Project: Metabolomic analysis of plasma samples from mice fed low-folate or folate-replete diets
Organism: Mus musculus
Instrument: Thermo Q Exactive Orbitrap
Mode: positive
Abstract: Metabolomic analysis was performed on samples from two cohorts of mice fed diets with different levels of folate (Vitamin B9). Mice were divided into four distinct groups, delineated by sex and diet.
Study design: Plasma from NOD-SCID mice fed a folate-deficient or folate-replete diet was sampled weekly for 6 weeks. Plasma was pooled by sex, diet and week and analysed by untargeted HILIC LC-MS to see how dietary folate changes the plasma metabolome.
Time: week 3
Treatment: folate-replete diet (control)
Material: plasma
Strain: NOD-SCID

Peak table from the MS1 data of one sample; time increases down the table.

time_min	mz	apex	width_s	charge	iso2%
7.72	948.353	3.6e5	6	-	-
7.72	927.798	2.4e5	12	-	-
7.72	155.071	1.5e5	13	-	-
7.72	289.139	1.4e5	12	-	-
7.72	215.175	1.1e5	14	-	-
7.72	797.249	9.4e4	5	-	-
7.74	118.065	9.4e5	14	-	-
7.74	874.029	9.3e5	6	-	-
7.74	91.054	4.4e5	15	-	-
7.74	969.361	4.2e5	23	-	-
7.74	95.049	3.1e5	14	-	-
7.74	967.138	3.0e5	15	-	-
7.74	988.816	2.5e5	5	-	-
7.74	129.092	2.0e5	13	-	-
7.74	956.583	1.8e5	7	-	-
7.74	958.244	1.5e5	23	-	-
7.74	891.436	1.4e5	9	-	-
7.74	962.466	1.4e5	12	-	-
7.74	206.081	1.3e5	8	-	-
7.74	107.049	1.3e5	15	-	-
7.74	124.039	1.1e5	8	-	-
7.74	97.058	1.1e5	9	-	-
7.74	97.047	9.7e4	8	-	-
7.74	447.160	8.4e4	7	-	-
7.76	144.096	4.8e5	14	-	-
7.76	893.145	2.6e5	9	-	-
7.76	971.472	2.6e5	7	-	-
7.76	794.663	2.4e5	20	-	-
7.76	183.078	2.1e5	15	-	-
7.76	107.632	2.0e5	5	-	-
7.76	107.842	1.2e5	11	-	-
7.76	98.078	1.2e5	12	-	-
7.76	439.210	1.0e5	8	-	-
7.76	107.657	9.8e4	12	-	-
7.76	226.180	9.5e4	11	-	-
7.76	107.793	8.5e4	11	-	-
7.76	97.080	8.3e4	11	-	-
7.77	971.030	1.0e6	44	-	-
7.77	871.725	7.5e5	10	2	-
7.77	170.096	4.3e5	112	-	-
7.77	860.720	1.8e5	14	-	-
7.77	860.419	1.6e5	8	-	-
7.79	872.026	6.9e5	20	1	-
7.79	973.141	4.6e5	24	-	-
7.79	972.698	4.3e5	17	-	-
7.79	966.914	4.3e5	21	-	-
7.79	963.580	3.1e5	23	-	-
7.79	969.918	2.4e5	24	-	-
7.79	958.343	1.7e5	14	-	-
7.79	172.097	1.3e5	21	-	-
7.79	274.111	1.3e5	8	-	-
7.79	564.291	1.1e5	9	-	-
7.81	973.476	2.5e5	14	-	-
7.81	960.691	2.4e5	18	-	-
7.81	966.249	1.7e5	17	-	-
7.81	165.088	1.1e5	8	-	-
7.81	166.086	9.7e4	18	-	-
7.81	163.075	7.7e4	12	-	-
7.83	972.367	9.0e5	20	-	-
7.83	872.126	5.3e5	39	-	-
7.83	876.127	2.5e5	23	-	-
7.83	864.624	2.4e5	8	-	-
7.85	972.144	5.6e5	23	-	-
7.85	794.572	3.2e5	17	-	-
7.85	963.473	2.3e5	36	-	-
7.87	162.166	4.0e5	7	-	-
7.87	212.012	2.7e5	24	-	-
7.89	273.108	1.0e6	19	-	-
7.89	794.299	9.0e5	11	-	-
7.89	445.165	6.1e5	43	-	-
7.89	161.092	4.3e5	14	-	-
7.89	144.066	4.1e5	13	-	-
7.89	795.664	3.1e5	7	-	-
7.89	961.247	1.6e5	10	-	-
7.89	107.842	1.5e5	7	-	-
7.91	794.026	9.7e5	8	-	-
7.91	794.117	8.7e5	15	-	-
7.91	162.124	5.2e5	12	-	-
7.91	874.828	5.2e5	16	-	-
7.91	968.028	3.9e5	33	-	-
7.91	845.789	3.7e5	5	-	-
7.91	966.579	2.9e5	17	-	-
7.91	102.091	2.9e5	13	-	-
7.91	115.050	2.7e5	14	-	-
7.91	966.470	2.6e5	13	-	-
7.91	867.822	2.1e5	12	-	-
7.91	291.118	2.0e5	11	-	-
7.91	180.069	1.9e5	10	-	-
7.91	869.226	1.8e5	19	-	-
7.91	120.081	1.4e5	63	-	-
7.91	107.632	1.4e5	16	-	-
7.91	97.069	1.1e5	11	-	-
7.93	972.479	8.9e5	14	-	-
7.93	775.557	4.0e5	4	-	-
7.93	715.823	3.9e5	8	-	-
7.93	85.028	2.9e5	11	-	-
7.93	144.928	2.2e5	23	-	-
7.93	964.914	1.8e5	17	3	-
7.93	877.927	1.7e5	6	-	-
7.93	160.187	1.5e5	7	-	-
